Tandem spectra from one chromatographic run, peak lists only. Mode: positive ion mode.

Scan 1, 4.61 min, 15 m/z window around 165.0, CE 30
mz | RA %
90.9481 | 100
104.9636 | 99
132.9585 | 95
122.9739 | 90
161.0959 | 90
109.0650 | 78
163.0388 | 74
84.9601 | 69
72.9377 | 64
123.0805 | 56
89.0714 | 52
95.0495 | 52
150.9688 | 51
81.0703 | 47
107.0493 | 47
72.0450 | 46
107.0857 | 41
119.9510 | 37

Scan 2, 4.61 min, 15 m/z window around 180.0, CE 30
mz | RA %
179.0336 | 100
150.9509 | 80
132.9587 | 75
152.9665 | 57
159.0129 | 56
163.9770 | 54
168.9615 | 53
105.0338 | 52
95.0859 | 52
134.9560 | 50
123.0804 | 48
51.9407 | 48
119.9510 | 48
79.0217 | 42
121.1011 | 39
130.0649 | 37
57.0706 | 37
149.0232 | 36

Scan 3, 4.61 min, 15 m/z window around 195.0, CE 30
mz | RA %
139.1115 | 100
195.1741 | 64
57.0706 | 41
194.1170 | 16
74.0970 | 14
135.0439 | 12
140.1149 | 10
81.0703 | 9
95.0858 | 9
95.0494 | 9
167.0702 | 8
107.0858 | 6
69.0705 | 6
89.0602 | 6
121.1011 | 6
93.0702 | 6
83.0860 | 5
109.1014 | 5

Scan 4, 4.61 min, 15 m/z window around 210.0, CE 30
mz | RA %
209.1531 | 100
141.0003 | 87
95.0859 | 67
57.0706 | 67
158.0269 | 54
81.0705 | 47
95.0495 | 47
202.9639 | 47
109.1012 | 46
69.0705 | 44
107.0859 | 38
121.1014 | 35
135.1165 | 34
83.0859 | 33
93.0703 | 32
67.0550 | 32
203.1060 | 30
55.0549 | 29

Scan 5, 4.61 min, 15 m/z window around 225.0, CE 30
mz | RA %
225.0426 | 100
224.1278 | 81
93.0702 | 47
90.9771 | 43
57.0706 | 40
165.0546 | 35
58.0659 | 27
95.0495 | 26
141.0002 | 24
222.1117 | 22
79.0548 | 20
81.0705 | 20
95.0860 | 20
219.0470 | 18
121.0648 | 18
71.0862 | 17
62.0607 | 17
192.9620 | 16

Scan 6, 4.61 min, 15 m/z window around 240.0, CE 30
mz | RA %
235.1690 | 100
57.0706 | 37
58.0659 | 27
179.1064 | 19
240.0479 | 15
236.1725 | 15
239.0702 | 14
226.8938 | 11
199.0451 | 11
226.0317 | 11
81.0704 | 11
200.0524 | 9
123.1170 | 8
95.0859 | 7
237.1479 | 5
202.0313 | 5
109.1015 | 5
93.0371 | 5

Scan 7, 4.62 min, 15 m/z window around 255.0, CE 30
mz | RA %
249.1847 | 100
255.0651 | 81
57.0706 | 48
193.1222 | 47
250.1876 | 19
95.0858 | 17
81.0704 | 14
69.0705 | 13
51.9407 | 12
209.1174 | 11
71.0862 | 11
109.1013 | 10
67.0548 | 10
218.8676 | 10
93.0372 | 9
233.1535 | 9
137.0594 | 9
93.0702 | 9

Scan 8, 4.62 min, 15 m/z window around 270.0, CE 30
mz | RA %
259.1227 | 100
260.1258 | 22
57.0706 | 10
144.0805 | 9
218.8681 | 8
157.0886 | 6
88.0762 | 5
95.0859 | 5
71.0863 | 5
109.1015 | 4
270.3150 | 4
69.0705 | 4
81.0704 | 4
153.0178 | 4
267.1947 | 4
70.0657 | 3
55.0550 | 3
67.0550 | 3

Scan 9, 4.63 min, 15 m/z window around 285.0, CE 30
mz | RA %
95.0860 | 100
81.0704 | 94
57.0706 | 85
283.2629 | 75
218.8685 | 64
109.1014 | 63
69.0705 | 61
83.0863 | 55
242.2475 | 49
67.0549 | 48
217.1589 | 48
93.0703 | 46
71.0862 | 45
88.0763 | 40
149.0233 | 37
51.9408 | 37
89.0600 | 36
121.1010 | 35

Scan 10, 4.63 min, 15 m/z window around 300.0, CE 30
mz | RA %
264.1011 | 100
263.0938 | 87
299.0612 | 81
57.0706 | 61
291.1251 | 47
81.0705 | 42
95.0858 | 39
218.8685 | 39
109.1014 | 32
69.0706 | 31
93.0370 | 30
83.0860 | 28
221.1168 | 26
249.0776 | 25
300.0625 | 25
121.1014 | 23
295.1897 | 23
67.0548 | 23

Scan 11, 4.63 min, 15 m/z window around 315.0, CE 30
mz | RA %
209.1172 | 100
237.1120 | 97
93.0371 | 57
57.0706 | 53
277.0525 | 40
311.1850 | 31
95.0858 | 30
69.0706 | 29
255.1234 | 28
309.1102 | 26
281.0804 | 22
238.1151 | 20
111.0441 | 20
67.0548 | 19
153.0545 | 19
91.0586 | 19
75.0267 | 18
107.0857 | 18

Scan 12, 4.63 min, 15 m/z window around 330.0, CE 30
mz | RA %
93.0371 | 100
325.2920 | 34
75.0267 | 24
326.2944 | 9
98.9843 | 8
95.0162 | 7
81.0704 | 7
95.0860 | 7
109.1013 | 6
69.0706 | 6
327.0786 | 6
57.0708 | 5
83.0860 | 5
89.0601 | 4
94.0366 | 4
95.0337 | 4
67.0548 | 4
209.1172 | 4

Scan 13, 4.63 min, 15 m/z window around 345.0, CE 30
mz | RA %
93.0370 | 100
329.3229 | 45
91.0579 | 34
77.0423 | 31
240.2319 | 30
75.0267 | 25
95.0858 | 14
58.0659 | 13
330.3250 | 13
57.0707 | 12
105.0736 | 12
81.0704 | 11
342.2608 | 11
79.0216 | 11
83.0861 | 11
323.2756 | 10
67.0549 | 10
61.0112 | 10

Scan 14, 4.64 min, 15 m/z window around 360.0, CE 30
mz | RA %
355.2626 | 100
319.0995 | 63
93.0370 | 48
277.0526 | 46
356.2655 | 27
95.0858 | 23
109.1013 | 21
81.0705 | 20
197.0628 | 18
107.0854 | 16
259.0427 | 16
166.0984 | 14
121.1010 | 14
75.0266 | 14
83.0860 | 14
67.0549 | 14
320.1021 | 13
165.0905 | 12

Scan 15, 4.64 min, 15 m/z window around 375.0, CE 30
mz | RA %
355.2628 | 100
373.2739 | 53
93.0370 | 31
356.2647 | 29
95.0858 | 25
109.1012 | 23
81.0703 | 23
374.2756 | 20
107.0857 | 16
121.1014 | 15
93.0702 | 15
57.0707 | 14
159.1168 | 14
119.0856 | 14
145.1010 | 13
266.9591 | 13
105.0700 | 13
67.0549 | 13

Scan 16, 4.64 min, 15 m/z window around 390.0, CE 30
mz | RA %
112.1123 | 100
149.0232 | 44
197.2010 | 44
377.3526 | 23
263.0702 | 21
165.0181 | 20
307.0976 | 13
95.0860 | 12
69.0706 | 12
57.0707 | 11
71.0863 | 11
83.0860 | 10
81.0703 | 9
180.1746 | 8
107.0855 | 8
198.1851 | 7
55.0550 | 7
113.1155 | 7

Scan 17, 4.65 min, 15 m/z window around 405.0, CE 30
mz | RA %
57.0707 | 100
191.1177 | 72
69.0705 | 63
81.0704 | 60
95.0860 | 59
123.0804 | 56
93.0369 | 49
109.1015 | 44
111.0441 | 41
83.0861 | 39
399.1493 | 36
107.0860 | 33
212.2378 | 31
71.0861 | 30
51.9408 | 30
55.0549 | 29
385.8523 | 29
80.9480 | 26

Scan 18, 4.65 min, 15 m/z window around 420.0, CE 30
mz | RA %
71.0861 | 100
119.0857 | 89
149.0233 | 83
85.1017 | 53
355.2626 | 49
57.0707 | 44
373.2737 | 36
127.1479 | 16
121.0284 | 15
69.0706 | 12
417.3456 | 12
83.0861 | 11
356.2664 | 11
81.0704 | 10
95.0859 | 10
107.0860 | 10
109.1012 | 9
198.1858 | 9

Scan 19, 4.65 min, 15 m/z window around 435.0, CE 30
mz | RA %
431.2762 | 100
226.9514 | 32
432.2812 | 31
98.9845 | 23
69.0704 | 18
81.0701 | 16
57.0705 | 15
90.9772 | 14
95.0857 | 12
144.0813 | 12
67.0550 | 11
85.0290 | 11
123.1172 | 11
121.1012 | 11
133.0854 | 10
109.1015 | 10
135.1169 | 9
239.1488 | 9

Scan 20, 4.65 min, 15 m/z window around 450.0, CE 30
mz | RA %
271.0598 | 100
443.2324 | 37
428.1335 | 22
149.0227 | 17
272.0630 | 16
447.0936 | 16
445.1575 | 16
444.2360 | 13
198.1849 | 10
399.1703 | 9
95.0859 | 8
57.0706 | 7
429.1365 | 7
89.0602 | 6
446.1639 | 6
81.0703 | 6
450.3799 | 6
71.0862 | 5

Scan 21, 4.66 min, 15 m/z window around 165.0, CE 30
mz | RA %
149.0232 | 100
163.0388 | 43
132.9586 | 41
104.9636 | 36
122.9740 | 34
90.9482 | 30
109.0650 | 28
84.9602 | 27
150.9688 | 21
72.9378 | 21
89.0714 | 21
95.0495 | 20
123.0805 | 19
81.0704 | 19
107.0859 | 18
161.0959 | 16
51.9408 | 15
72.0450 | 14

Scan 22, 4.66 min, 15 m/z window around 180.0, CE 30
mz | RA %
179.0336 | 100
150.9509 | 81
132.9587 | 66
149.0232 | 60
163.9769 | 51
159.0129 | 49
95.0859 | 48
105.0338 | 45
51.9408 | 45
119.9510 | 45
152.9665 | 44
123.0806 | 43
134.9562 | 43
168.9614 | 40
81.0705 | 38
130.0650 | 36
119.0856 | 33
177.9564 | 32

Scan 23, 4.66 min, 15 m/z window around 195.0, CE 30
mz | RA %
139.1116 | 100
195.1742 | 72
57.0707 | 52
194.1172 | 42
74.0970 | 33
95.0859 | 29
81.0704 | 25
135.0441 | 25
167.0698 | 21
121.1013 | 20
107.0858 | 20
95.0496 | 19
89.0602 | 19
109.0651 | 19
109.1014 | 19
193.1588 | 18
69.0705 | 18
93.0703 | 17

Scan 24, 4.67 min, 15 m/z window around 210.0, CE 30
mz | RA %
141.0003 | 100
57.0706 | 71
209.1530 | 64
69.0706 | 63
95.0497 | 61
95.0859 | 59
202.9637 | 57
158.0270 | 54
81.0704 | 53
109.1014 | 48
93.0704 | 44
83.0861 | 43
121.1014 | 39
107.0859 | 36
119.0856 | 35
67.0549 | 35
209.1168 | 35
177.9566 | 32

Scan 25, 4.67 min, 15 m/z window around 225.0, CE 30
mz | RA %
225.0426 | 100
224.1280 | 82
93.0703 | 51
90.9771 | 43
165.0545 | 38
95.0494 | 33
58.0659 | 30
57.0706 | 30
222.1123 | 28
141.0002 | 25
79.0548 | 23
81.0704 | 23
219.1387 | 22
121.0649 | 22
95.0859 | 20
69.0705 | 19
93.0370 | 19
109.1013 | 18

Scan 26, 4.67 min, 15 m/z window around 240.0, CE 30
mz | RA %
235.1689 | 100
58.0659 | 68
57.0706 | 46
239.0699 | 29
226.8931 | 24
81.0704 | 24
123.1169 | 22
179.1064 | 21
236.1722 | 19
240.0474 | 18
95.0858 | 18
226.0318 | 16
237.0788 | 15
240.2318 | 14
199.0444 | 14
237.1479 | 11
202.0316 | 11
200.0529 | 11

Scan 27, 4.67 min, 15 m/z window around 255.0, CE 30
mz | RA %
255.0647 | 100
249.1845 | 91
57.0706 | 43
193.1219 | 40
81.0704 | 21
95.0858 | 20
109.1014 | 17
250.1885 | 17
209.1169 | 16
218.8685 | 15
93.0370 | 15
51.9407 | 14
98.9846 | 14
69.0705 | 12
121.1013 | 12
241.0548 | 12
71.0862 | 11
251.1252 | 11

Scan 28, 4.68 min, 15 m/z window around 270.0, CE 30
mz | RA %
259.1227 | 100
57.0706 | 28
218.8680 | 26
95.0859 | 21
260.1258 | 19
81.0704 | 17
69.0706 | 15
71.0863 | 14
109.1013 | 14
51.9408 | 13
83.0861 | 12
153.0183 | 11
144.0807 | 10
236.8788 | 10
88.0762 | 10
265.1771 | 10
55.0550 | 10
93.0368 | 9

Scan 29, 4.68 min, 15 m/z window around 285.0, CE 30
mz | RA %
283.2624 | 100
95.0859 | 97
281.1718 | 89
57.0706 | 88
81.0704 | 80
218.8684 | 72
69.0705 | 66
109.1014 | 62
67.0549 | 49
83.0861 | 45
93.0372 | 44
55.0550 | 41
97.1015 | 41
93.0704 | 39
71.0862 | 37
89.0602 | 36
121.1013 | 35
220.8850 | 33

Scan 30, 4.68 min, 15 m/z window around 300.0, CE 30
mz | RA %
299.0606 | 100
264.1012 | 65
263.0942 | 58
57.0706 | 56
95.0860 | 53
69.0706 | 52
240.2318 | 50
218.8680 | 48
81.0704 | 45
83.0860 | 39
93.0369 | 35
109.1016 | 30
295.1890 | 30
283.0315 | 28
300.0614 | 27
67.0549 | 26
149.0234 | 26
55.0550 | 25

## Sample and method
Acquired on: Thermo Q Exactive Orbitrap
Study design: Affinity purification of His-tagged E. coli essential enzymes and transcription factors overexpressed in E. coli, followed by LC-MS of co-purified endogenous small molecule ligands. Each bait protein was pulled down from cells grown in terrific broth, with standard mixes run for compound identification.
Sample: material: small molecule standard mixes; method: positive ion mode, C18 reversed phase; run type: standard; sample source: standards (STD); pulldowngroup: standards
Title: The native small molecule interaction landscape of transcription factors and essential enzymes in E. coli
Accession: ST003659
